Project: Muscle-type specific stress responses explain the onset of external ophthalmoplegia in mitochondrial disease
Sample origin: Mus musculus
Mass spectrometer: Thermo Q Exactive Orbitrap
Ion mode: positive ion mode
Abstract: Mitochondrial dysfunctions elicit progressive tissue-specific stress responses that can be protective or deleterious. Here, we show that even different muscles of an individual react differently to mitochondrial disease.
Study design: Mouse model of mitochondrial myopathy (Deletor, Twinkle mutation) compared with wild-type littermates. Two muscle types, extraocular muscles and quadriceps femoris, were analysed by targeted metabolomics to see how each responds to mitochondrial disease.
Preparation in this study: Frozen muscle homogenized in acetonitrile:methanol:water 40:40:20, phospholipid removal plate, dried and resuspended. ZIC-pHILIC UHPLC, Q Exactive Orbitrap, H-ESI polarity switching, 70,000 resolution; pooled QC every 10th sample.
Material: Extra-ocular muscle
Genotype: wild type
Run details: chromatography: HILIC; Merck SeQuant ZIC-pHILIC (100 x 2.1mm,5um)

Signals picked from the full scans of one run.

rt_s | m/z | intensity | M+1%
151 | 268.212 | 9.7e5 | -
151 | 314.217 | 7.6e5 | -
151 | 304.284 | 7.0e5 | -
151 | 151.112 | 6.7e5 | -
151 | 287.149 | 5.7e5 | -
151 | 534.311 | 5.5e5 | -
151 | 87.080 | 5.3e5 | -
151 | 185.154 | 5.3e5 | -
151 | 163.148 | 5.2e5 | -
151 | 149.060 | 3.6e5 | -
152 | 153.091 | 1.0e6 | -
152 | 186.149 | 9.0e5 | -
152 | 298.186 | 6.9e5 | -
152 | 257.222 | 6.9e5 | -
152 | 243.123 | 5.9e5 | -
152 | 280.167 | 5.5e5 | -
152 | 163.075 | 5.3e5 | -
152 | 289.164 | 4.9e5 | -
152 | 240.159 | 3.5e5 | -
153 | 274.201 | 1.9e6 | -
153 | 197.117 | 1.9e6 | -
153 | 270.218 | 1.7e6 | -
153 | 157.086 | 1.5e6 | -
153 | 336.201 | 1.5e6 | -
153 | 237.170 | 1.4e6 | -
153 | 139.075 | 9.3e5 | -
153 | 448.290 | 8.6e5 | -
153 | 133.101 | 8.3e5 | -
153 | 343.186 | 7.6e5 | -
153 | 319.259 | 7.2e5 | -
153 | 217.191 | 6.2e5 | -
153 | 199.169 | 6.0e5 | -
153 | 289.293 | 6.0e5 | -
153 | 135.080 | 5.1e5 | -
153 | 195.102 | 4.6e5 | -
154 | 199.096 | 1.9e6 | -
154 | 232.154 | 1.3e6 | -
154 | 200.164 | 1.2e6 | -
154 | 240.144 | 1.1e6 | -
154 | 300.700 | 8.7e5 | -
154 | 208.133 | 7.7e5 | -
154 | 189.112 | 6.1e5 | -
154 | 139.112 | 5.3e5 | -
154 | 210.185 | 5.3e5 | -
154 | 180.138 | 5.3e5 | -
154 | 172.169 | 4.9e5 | -
154 | 262.201 | 4.9e5 | -
154 | 311.233 | 4.4e5 | -
156 | 230.175 | 2.1e6 | -
156 | 155.107 | 2.1e6 | -
156 | 292.175 | 1.7e6 | -
156 | 212.164 | 1.6e6 | -
156 | 265.164 | 1.4e6 | -
156 | 202.107 | 1.3e6 | -
156 | 254.160 | 1.2e6 | -
156 | 227.212 | 1.1e6 | -
156 | 490.285 | 7.9e5 | -
156 | 252.144 | 7.1e5 | -
156 | 167.070 | 5.2e5 | -
156 | 237.133 | 4.8e5 | -
156 | 167.143 | 4.7e5 | -
156 | 300.180 | 4.0e5 | -
157 | 216.159 | 1.7e6 | -
157 | 288.093 | 1.6e6 | -
157 | 171.149 | 1.2e6 | -
157 | 165.127 | 1.0e6 | -
157 | 225.112 | 1.0e6 | -
157 | 182.154 | 9.1e5 | -
157 | 278.687 | 8.4e5 | -
157 | 210.112 | 7.1e5 | -
157 | 149.117 | 6.7e5 | -
157 | 264.180 | 6.6e5 | -
157 | 135.117 | 6.6e5 | -
157 | 410.238 | 4.2e5 | -
157 | 330.337 | 4.0e5 | -
157 | 329.005 | 3.8e5 | -
158 | 173.117 | 1.5e6 | -
158 | 207.102 | 1.4e6 | -
158 | 117.091 | 1.3e6 | -
158 | 268.175 | 1.2e6 | -
158 | 230.248 | 1.1e6 | -
158 | 179.091 | 1.1e6 | -
158 | 109.101 | 9.2e5 | -
158 | 267.180 | 7.5e5 | -
158 | 127.112 | 5.3e5 | -
158 | 72.081 | 4.2e5 | -
158 | 115.075 | 4.0e5 | -
158 | 273.133 | 3.6e5 | -
159 | 223.154 | 1.8e6 | -
159 | 231.170 | 1.5e6 | -
159 | 327.201 | 1.5e6 | -
159 | 174.156 | 1.2e6 | -
159 | 59.049 | 1.2e6 | -
159 | 196.118 | 1.0e6 | -
159 | 196.097 | 8.6e5 | -
159 | 181.086 | 6.6e5 | -
159 | 278.160 | 5.6e5 | -
159 | 288.171 | 5.3e5 | -
159 | 121.101 | 5.1e5 | -
159 | 177.127 | 3.8e5 | -
160 | 238.120 | 2.1e6 | -
160 | 260.186 | 1.7e6 | -
160 | 206.175 | 1.2e6 | -
160 | 226.165 | 6.9e5 | -
160 | 171.138 | 6.1e5 | -
160 | 228.159 | 5.3e5 | -
160 | 218.175 | 5.1e5 | -
160 | 119.086 | 3.6e5 | -
161 | 292.212 | 1.7e6 | -
161 | 446.259 | 1.2e6 | -
161 | 343.295 | 9.8e5 | -
161 | 209.069 | 9.8e5 | -
161 | 322.186 | 8.6e5 | -
161 | 350.181 | 7.2e5 | -
161 | 162.066 | 7.2e5 | -
161 | 179.107 | 7.1e5 | -
161 | 211.144 | 6.6e5 | -
161 | 57.070 | 5.1e5 | -
161 | 113.096 | 4.8e5 | -
161 | 320.170 | 4.6e5 | -
161 | 170.154 | 3.4e5 | -
163 | 146.118 | 1.4e6 | -
163 | 253.164 | 1.1e6 | -
163 | 218.157 | 1.1e6 | -
163 | 185.081 | 1.0e6 | -
163 | 182.139 | 9.0e5 | -
163 | 210.133 | 7.5e5 | -
163 | 182.081 | 6.6e5 | -
163 | 79.041 | 6.5e5 | -
163 | 275.142 | 6.0e5 | -
163 | 103.075 | 5.5e5 | -
163 | 196.133 | 5.4e5 | -
163 | 292.166 | 5.2e5 | -
163 | 175.133 | 4.6e5 | -
163 | 206.129 | 4.2e5 | -
163 | 68.567 | 3.2e5 | -
164 | 158.118 | 1.8e6 | -
164 | 137.096 | 1.2e6 | -
164 | 85.065 | 9.5e5 | -
164 | 140.107 | 9.0e5 | -
164 | 194.118 | 6.7e5 | -
164 | 203.091 | 5.2e5 | -
164 | 248.222 | 5.1e5 | -
164 | 153.102 | 4.4e5 | -
164 | 87.044 | 3.2e5 | -
165 | 152.107 | 1.7e6 | -
165 | 179.128 | 1.3e6 | -
165 | 73.065 | 1.3e6 | -
165 | 130.123 | 1.3e6 | -
165 | 180.102 | 1.1e6 | -
165 | 308.170 | 8.3e5 | -
165 | 156.102 | 8.0e5 | -
165 | 190.144 | 8.0e5 | -
165 | 129.127 | 7.5e5 | -
165 | 91.075 | 7.4e5 | -
165 | 122.096 | 6.3e5 | -
165 | 261.133 | 6.0e5 | -
165 | 74.060 | 5.5e5 | -
165 | 57.070 | 4.8e5 | -
165 | 222.149 | 4.5e5 | -
165 | 99.080 | 4.3e5 | -
165 | 176.153 | 4.1e5 | -
166 | 163.133 | 2.2e6 | -
166 | 402.233 | 2.0e6 | -
166 | 260.258 | 1.2e6 | -
166 | 198.149 | 1.1e6 | -
166 | 159.102 | 8.4e5 | -
166 | 238.144 | 7.9e5 | -
166 | 291.181 | 6.8e5 | -
166 | 136.022 | 5.7e5 | -
166 | 124.087 | 5.6e5 | -
166 | 307.175 | 5.0e5 | -
166 | 157.122 | 4.9e5 | -
166 | 58.065 | 4.9e5 | -
167 | 59.049 | 8.9e5 | -
167 | 220.154 | 8.3e5 | -
167 | 439.229 | 6.9e5 | -
167 | 284.207 | 6.9e5 | -
167 | 316.248 | 6.7e5 | -
167 | 175.096 | 5.1e5 | -
167 | 138.128 | 4.9e5 | -
167 | 318.227 | 4.0e5 | -
167 | 247.240 | 3.9e5 | -
167 | 141.066 | 3.8e5 | -
167 | 208.097 | 3.7e5 | -
167 | 271.178 | 3.6e5 | -
167 | 148.076 | 3.4e5 | -
168 | 356.183 | 1.8e6 | -
168 | 138.091 | 1.7e6 | -
168 | 193.157 | 1.5e6 | -
168 | 152.084 | 1.2e6 | -
168 | 224.149 | 1.2e6 | -
168 | 248.141 | 1.1e6 | -
168 | 143.107 | 1.0e6 | -
168 | 217.155 | 8.8e5 | -
168 | 238.157 | 8.0e5 | -
168 | 361.197 | 6.0e5 | -
168 | 248.103 | 5.7e5 | -
168 | 107.070 | 5.6e5 | -
168 | 199.108 | 4.4e5 | -
168 | 193.107 | 4.2e5 | -
168 | 154.123 | 3.7e5 | -
168 | 111.080 | 3.7e5 | -
168 | 226.144 | 3.4e5 | -
170 | 253.128 | 2.1e6 | -
170 | 191.091 | 1.8e6 | -
170 | 151.075 | 1.6e6 | -
170 | 226.128 | 1.6e6 | -
170 | 166.086 | 1.5e6 | -
170 | 311.125 | 1.5e6 | -
170 | 206.093 | 1.5e6 | -
170 | 203.139 | 1.3e6 | -
170 | 207.123 | 1.1e6 | -
170 | 288.217 | 1.1e6 | -
170 | 174.113 | 1.0e6 | -
170 | 215.091 | 9.4e5 | -
170 | 129.055 | 8.5e5 | -
170 | 182.118 | 8.1e5 | -
170 | 246.255 | 8.0e5 | -
170 | 238.128 | 7.6e5 | -
170 | 240.180 | 7.6e5 | -
170 | 95.085 | 7.2e5 | -
170 | 145.086 | 7.2e5 | -
170 | 178.097 | 7.0e5 | -
170 | 296.170 | 6.9e5 | -
170 | 131.070 | 6.1e5 | -
170 | 185.128 | 5.9e5 | -
170 | 247.118 | 5.8e5 | -
170 | 294.155 | 5.8e5 | -
170 | 172.097 | 5.8e5 | -
170 | 279.137 | 5.7e5 | -
170 | 219.123 | 5.4e5 | -
170 | 186.058 | 5.2e5 | -
170 | 280.175 | 5.0e5 | -
170 | 280.139 | 5.0e5 | -
170 | 201.123 | 4.9e5 | -
170 | 158.154 | 4.8e5 | -
170 | 234.124 | 4.7e5 | -
170 | 154.081 | 4.5e5 | -
170 | 125.060 | 4.3e5 | -
170 | 205.107 | 4.3e5 | -
170 | 190.097 | 4.2e5 | -
170 | 263.149 | 3.9e5 | -
170 | 378.071 | 3.8e5 | -
170 | 185.092 | 3.7e5 | -
170 | 198.112 | 3.5e5 | -
170 | 205.143 | 3.3e5 | -
170 | 227.175 | 3.3e5 | -
171 | 188.128 | 2.3e6 | -
171 | 164.045 | 2.2e6 | -
171 | 155.070 | 2.1e6 | -
171 | 208.108 | 1.8e6 | -
171 | 186.112 | 1.7e6 | -
171 | 160.133 | 1.5e6 | -
171 | 127.075 | 1.5e6 | -
171 | 124.076 | 1.4e6 | -
171 | 215.139 | 1.4e6 | -
171 | 168.102 | 1.1e6 | -
171 | 548.202 | 1.1e6 | -
171 | 290.232 | 1.0e6 | -
171 | 243.088 | 1.0e6 | -
171 | 152.071 | 1.0e6 | -
171 | 192.069 | 9.1e5 | -
171 | 235.118 | 9.0e5 | -
171 | 184.133 | 8.8e5 | -
171 | 142.086 | 8.4e5 | -
171 | 152.128 | 8.2e5 | -
171 | 194.081 | 6.8e5 | -
171 | 81.070 | 6.5e5 | -
171 | 328.152 | 6.4e5 | -
171 | 144.102 | 6.2e5 | -
171 | 123.080 | 6.2e5 | -
171 | 221.671 | 6.0e5 | -
171 | 160.097 | 5.6e5 | -
171 | 116.107 | 5.5e5 | -
171 | 125.096 | 5.0e5 | -
171 | 304.212 | 4.9e5 | -
171 | 306.181 | 4.8e5 | -
171 | 264.144 | 4.8e5 | -
171 | 128.071 | 4.4e5 | -
171 | 150.091 | 4.3e5 | -
171 | 164.107 | 4.2e5 | -
171 | 236.149 | 4.2e5 | -
171 | 56.050 | 4.0e5 | -
171 | 146.081 | 3.8e5 | -
171 | 228.160 | 3.1e5 | -
172 | 130.086 | 1.4e6 | -
172 | 74.060 | 1.4e6 | -
172 | 129.091 | 1.3e6 | -
172 | 272.103 | 1.2e6 | -
172 | 251.149 | 1.0e6 | -
172 | 227.092 | 7.5e5 | -
172 | 297.109 | 5.1e5 | -
172 | 116.071 | 5.0e5 | -
172 | 144.066 | 4.5e5 | -
172 | 332.243 | 4.2e5 | -
172 | 188.092 | 3.9e5 | -
172 | 131.086 | 3.5e5 | -
172 | 171.065 | 3.3e5 | -
173 | 209.102 | 2.1e6 | -
173 | 246.232 | 7.7e5 | -
173 | 148.043 | 6.6e5 | -
173 | 178.086 | 2.8e5 | -
174 | 180.069 | 4.6e5 | -
174 | 104.107 | 3.7e5 | -
174 | 331.284 | 3.4e5 | -
174 | 197.153 | 2.9e5 | -
174 | 280.263 | 2.8e5 | -
174 | 179.070 | 2.3e5 | -
175 | 148.060 | 3.5e5 | -
175 | 158.081 | 3.1e5 | -
175 | 742.499 | 2.9e5 | -
175 | 191.103 | 2.8e5 | -
177 | 100.076 | 2.1e6 | -
177 | 110.096 | 3.2e5 | -
177 | 304.202 | 3.2e5 | -
177 | 253.155 | 2.9e5 | -
177 | 355.368 | 2.8e5 | -
177 | 289.257 | 2.3e5 | -
177 | 134.117 | 2.3e5 | -
177 | 141.055 | 2.1e5 | -
178 | 69.070 | 2.1e6 | -
178 | 232.227 | 1.6e6 | -
178 | 194.085 | 1.3e6 | -
178 | 218.222 | 1.1e6 | -
178 | 132.102 | 9.5e5 | -
178 | 93.055 | 6.8e5 | -
178 | 219.209 | 5.8e5 | -
178 | 176.092 | 5.7e5 | -
178 | 336.070 | 5.3e5 | -
178 | 401.177 | 4.9e5 | -
178 | 82.065 | 3.9e5 | -
178 | 162.066 | 3.8e5 | -
178 | 134.081 | 3.7e5 | -
178 | 170.081 | 3.2e5 | -
178 | 99.044 | 3.0e5 | -
178 | 320.096 | 2.9e5 | -
178 | 194.147 | 2.6e5 | -
178 | 218.299 | 2.5e5 | -
178 | 164.092 | 2.0e5 | -
178 | 296.207 | 1.9e5 | -
179 | 182.029 | 1.5e6 | 19
179 | 159.065 | 2.5e5 | -
179 | 83.085 | 2.2e5 | -
179 | 224.186 | 2.1e5 | -
179 | 99.092 | 1.9e5 | -
180 | 343.172 | 2.1e6 | 16
180 | 226.084 | 1.7e6 | -
180 | 388.090 | 2.5e5 | -
180 | 162.112 | 1.9e5 | -
181 | 228.232 | 2.5e5 | -
181 | 181.017 | 1.3e5 | -
182 | 114.066 | 1.7e6 | -
182 | 88.076 | 1.5e6 | -
182 | 74.060 | 1.4e6 | -
182 | 70.065 | 3.6e5 | -
182 | 75.044 | 3.0e5 | -
182 | 113.107 | 3.0e5 | -
182 | 174.091 | 2.3e5 | -
182 | 200.057 | 2.2e5 | -
182 | 149.023 | 2.1e5 | -
183 | 322.141 | 7.9e5 | -
183 | 192.169 | 6.7e5 | -
183 | 214.090 | 5.8e5 | -
183 | 136.076 | 2.8e5 | -
183 | 138.055 | 2.2e5 | -
183 | 247.173 | 1.9e5 | -
185 | 110.060 | 6.2e5 | -
185 | 298.097 | 3.4e5 | -
185 | 194.092 | 3.3e5 | -
185 | 145.097 | 2.0e5 | -
185 | 211.096 | 1.9e5 | -
185 | 130.050 | 1.8e5 | -
185 | 275.142 | 1.8e5 | -
186 | 102.091 | 1.3e6 | -
186 | 144.982 | 6.2e5 | -
186 | 329.005 | 4.2e5 | -
186 | 254.115 | 3.9e5 | -
186 | 225.131 | 2.2e5 | -
186 | 213.153 | 1.8e5 | -
186 | 139.050 | 1.7e5 | -
186 | 95.060 | 1.7e5 | -
186 | 136.062 | 1.6e5 | -
187 | 192.147 | 3.5e5 | -
187 | 139.018 | 3.4e5 | -
187 | 146.980 | 2.9e5 | -
187 | 246.226 | 2.5e5 | -
187 | 199.073 | 1.8e5 | -
187 | 280.139 | 1.8e5 | -
187 | 254.159 | 1.8e5 | -
187 | 123.117 | 1.7e5 | -
187 | 151.070 | 1.3e5 | -
187 | 57.897 | 1.1e5 | -
188 | 172.116 | 4.1e5 | -
188 | 166.094 | 1.7e5 | -
188 | 371.315 | 1.5e5 | -
188 | 168.138 | 1.4e5 | -
188 | 195.088 | 1.3e5 | -
189 | 225.148 | 1.7e5 | -
189 | 361.197 | 1.6e5 | -
